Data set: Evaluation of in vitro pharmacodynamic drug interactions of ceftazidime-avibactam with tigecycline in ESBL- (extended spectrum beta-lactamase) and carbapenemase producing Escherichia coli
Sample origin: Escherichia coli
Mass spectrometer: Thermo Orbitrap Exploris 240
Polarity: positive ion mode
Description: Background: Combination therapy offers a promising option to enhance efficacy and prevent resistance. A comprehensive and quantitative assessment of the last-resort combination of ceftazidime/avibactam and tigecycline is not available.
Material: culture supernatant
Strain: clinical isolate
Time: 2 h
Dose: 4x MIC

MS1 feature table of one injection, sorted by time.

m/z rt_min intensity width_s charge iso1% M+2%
517.342 4.81 8.6e5 6 - - -
217.134 4.81 8.0e5 8 - - -
207.113 4.81 7.0e5 14 - - -
305.174 4.83 3.6e6 10 1 21 -
263.151 4.83 3.1e6 15 - - -
263.153 4.83 2.0e6 13 - - -
228.417 4.83 1.8e6 19 - - -
166.057 4.83 1.8e6 6 - - -
247.108 4.84 6.5e6 17 - - -
304.188 4.84 1.5e6 7 - - -
634.307 4.84 1.0e6 18 - - -
263.119 4.86 1.1e6 14 - - -
171.103 4.86 9.1e5 14 - - -
315.210 4.86 8.7e5 16 - - -
267.110 4.86 7.6e5 16 - - -
527.277 4.86 6.8e5 6 - - -
409.216 4.86 6.7e5 15 - - -
286.124 4.86 6.6e5 10 - - -
610.355 4.87 3.3e6 17 - - -
158.096 4.87 1.4e6 9 - - -
489.255 4.87 6.7e5 14 - - -
224.143 4.87 6.0e5 10 - - -
214.086 4.89 1.6e6 10 - - -
122.096 4.89 1.5e6 21 - - -
248.111 4.89 9.9e5 20 - - -
157.097 4.89 7.7e5 9 - - -
550.323 4.91 7.2e6 17 1 29 -
516.339 4.91 3.5e6 16 - - -
105.070 4.91 1.8e6 16 - - -
258.183 4.91 1.3e6 8 - - -
234.149 4.92 6.6e6 26 - - -
70.065 4.92 4.7e6 10 - - -
256.170 4.92 2.2e6 6 - - -
279.170 4.92 6.6e5 80 - - -
371.265 4.94 8.5e5 13 - - -
648.311 4.94 7.0e5 8 - - -
288.192 4.95 7.5e6 16 1 17 -
408.213 4.95 3.4e6 13 - - -
291.134 4.95 1.8e6 8 - - -
372.177 4.95 1.6e6 34 - - -
310.173 4.95 1.5e6 15 - - -
64.045 4.95 8.0e5 5 - - -
608.365 4.95 6.4e5 18 - - -
257.174 4.97 4.9e6 8 1 10 -
503.271 4.97 3.9e6 15 1 30 -
158.117 4.97 3.6e6 47 - - -
326.147 4.97 3.4e6 10 - - -
626.398 4.97 2.2e6 6 - - -
197.128 4.97 2.1e6 8 - - -
134.108 4.97 2.0e6 14 - - -
171.113 4.97 1.6e6 9 - - -
143.118 4.97 1.1e6 8 - - -
388.198 4.97 7.7e5 5 - - -
352.163 4.97 7.6e5 9 - - -
380.218 4.98 3.7e6 11 1 30 -
440.214 4.98 1.1e6 19 - - -
186.112 4.98 7.7e5 15 - - -
147.113 4.98 7.0e5 17 - - -
408.188 4.98 6.5e5 6 - - -
92.110 5.00 3.5e6 16 - - -
492.213 5.00 2.1e6 9 1 30 -
612.306 5.00 1.0e6 32 - - -
563.355 5.00 9.6e5 13 - - -
334.176 5.01 2.5e6 25 1 26 -
72.081 5.01 2.3e6 13 - - -
321.156 5.01 1.1e6 21 - - -
228.419 5.01 1.1e6 5 - - -
235.152 5.01 8.2e5 21 - - -
515.355 5.01 7.2e5 9 - - -
599.376 5.03 1.7e6 14 1 28 -
87.093 5.03 1.4e6 12 - - -
393.211 5.03 1.2e6 8 - - -
86.085 5.03 1.2e6 15 - - -
367.105 5.03 8.8e5 7 - - -
414.235 5.03 7.2e5 18 - - -
657.291 5.03 6.4e5 5 - - -
255.158 5.04 7.4e6 9 1 10 -
132.105 5.04 6.7e6 11 - - -
200.165 5.04 4.5e6 18 1 12 -
195.113 5.04 3.6e6 10 - - -
132.081 5.04 2.7e6 9 - - -
580.334 5.04 2.6e6 12 1 33 -
591.281 5.04 2.4e6 6 1 29 -
132.123 5.04 2.4e6 6 - - -
336.192 5.04 2.3e6 10 - - -
86.098 5.04 2.1e6 6 - - -
598.323 5.04 1.8e6 10 1 34 -
132.109 5.04 1.4e6 4 - - -
132.093 5.04 1.1e6 11 - - -
293.161 5.04 1.1e6 12 - - -
642.349 5.04 1.1e6 8 - - -
63.541 5.04 9.3e5 6 - - -
557.296 5.04 8.8e5 7 - - -
374.147 5.04 7.9e5 7 - - -
636.360 5.04 6.3e5 18 - - -
633.360 5.06 4.5e6 8 1 34 -
409.185 5.06 3.1e6 11 1 24 -
624.382 5.06 2.9e6 8 1 32 -
725.339 5.06 9.6e5 6 - - -
598.392 5.06 6.4e5 15 - - -
148.097 5.06 6.3e5 8 - - -
230.186 5.07 3.5e6 9 1 13 -
254.170 5.07 3.5e6 5 - - -
160.108 5.07 1.2e6 9 - - -
582.295 5.07 1.2e6 12 - - -
254.216 5.07 8.6e5 8 - - -
734.317 5.07 7.4e5 6 - - -
254.168 5.09 2.9e6 10 - - -
390.169 5.09 1.8e6 11 1 22 -
69.070 5.09 1.2e6 10 - - -
664.414 5.09 7.3e5 7 1 33 -
673.391 5.09 6.8e5 6 - - -
74.060 5.10 4.7e6 7 - - -
132.065 5.10 1.6e6 11 - - -
154.086 5.10 8.6e5 47 - - -
159.121 5.10 6.0e5 10 - - -
90.055 5.12 5.2e6 37 - - -
299.233 5.12 1.3e6 34 - - -
281.099 5.12 1.1e6 11 - - -
330.202 5.12 9.4e5 18 - - -
84.081 5.12 9.1e5 30 - - -
74.060 5.15 6.2e6 7 - - -
302.207 5.15 1.8e6 13 1 14 -
371.240 5.18 2.6e6 12 - - -
69.070 5.18 1.6e6 6 - - -
440.250 5.18 1.5e6 16 1 27 -
428.250 5.18 1.4e6 16 1 28 -
117.102 5.18 1.3e6 9 - - -
397.256 5.18 1.2e6 9 1 20 -
458.228 5.18 1.0e6 7 1 32 -
322.176 5.18 7.8e5 12 - - -
708.428 5.18 6.6e5 16 - - -
630.364 5.18 6.1e5 17 1 39 -
181.097 5.20 9.7e5 12 - - -
84.081 5.20 9.0e5 5 - - -
243.116 5.20 6.5e5 8 - - -
90.055 5.21 6.0e6 6 - - -
240.145 5.21 3.2e6 8 1 9 -
646.392 5.21 2.3e6 7 1 37 -
579.299 5.21 1.1e6 7 - - -
277.085 5.21 7.2e5 16 - - -
259.144 5.23 2.6e6 7 1 12 -
132.065 5.23 2.1e6 88 - - -
120.065 5.23 2.0e6 128 - - -
277.168 5.23 1.2e6 8 - - -
265.112 5.23 1.2e6 11 1 18 -
625.337 5.23 1.1e6 8 1 30 -
595.327 5.24 7.5e6 7 1 33 7
593.365 5.24 4.6e6 8 1 31 7
686.423 5.24 3.2e6 6 1 42 11
69.070 5.24 2.3e6 4 - - -
342.146 5.24 2.0e6 9 1 16 -
635.376 5.24 1.8e6 8 1 42 -
139.119 5.26 5.2e6 4 - - -
276.163 5.26 1.4e6 7 - - -
639.320 5.26 1.0e6 7 1 44 -
649.391 5.26 1.0e6 9 1 49 -
526.306 5.26 7.3e5 13 - - -
398.169 5.26 6.5e5 15 - - -
360.213 5.28 7.9e6 12 1 20 -
358.120 5.28 3.5e6 9 1 19 -
217.137 5.28 2.8e6 9 1 13 -
547.327 5.28 2.2e6 9 1 20 -
245.132 5.28 2.0e6 10 - - -
534.295 5.28 1.6e6 9 1 30 -
548.311 5.28 1.5e6 10 1 32 -
545.311 5.28 9.0e5 7 1 36 -
433.242 5.28 7.9e5 19 - - -
481.265 5.29 4.2e6 7 1 27 -
449.216 5.29 2.1e6 20 - - -
637.358 5.29 1.3e6 7 1 39 -
256.097 5.29 1.1e6 10 1 16 -
458.207 5.29 6.4e5 14 - - -
144.102 5.31 2.5e6 12 - - -
84.081 5.31 1.5e6 9 - - -
366.202 5.31 1.3e6 16 - - -
588.360 5.31 6.3e5 16 - - -
382.245 5.32 4.0e6 20 1 23 -
70.065 5.32 3.8e6 19 - - -
213.123 5.32 2.9e6 22 1 13 -
525.303 5.32 2.0e6 20 - - -
227.139 5.32 1.8e6 27 - - -
171.149 5.32 1.1e6 10 - - -
497.272 5.32 8.4e5 12 1 28 -
316.187 5.32 6.6e5 20 - - -
72.081 5.34 8.1e6 17 1 4 -
218.152 5.34 1.0e6 10 - - -
90.055 5.35 4.6e6 20 - - -
159.113 5.35 3.7e6 6 - - -
293.113 5.35 1.2e6 7 - - -
412.264 5.37 2.4e6 18 1 17 -
115.087 5.37 2.3e6 13 - - -
424.208 5.37 2.1e6 6 1 25 -
217.148 5.37 1.1e6 9 - - -
72.079 5.37 1.1e6 17 - - -
412.184 5.37 1.0e6 11 - - -
625.391 5.37 8.8e5 15 1 45 -
664.402 5.37 6.9e5 20 - - -
356.218 5.37 6.5e5 17 - - -
638.423 5.38 3.0e6 11 1 32 9
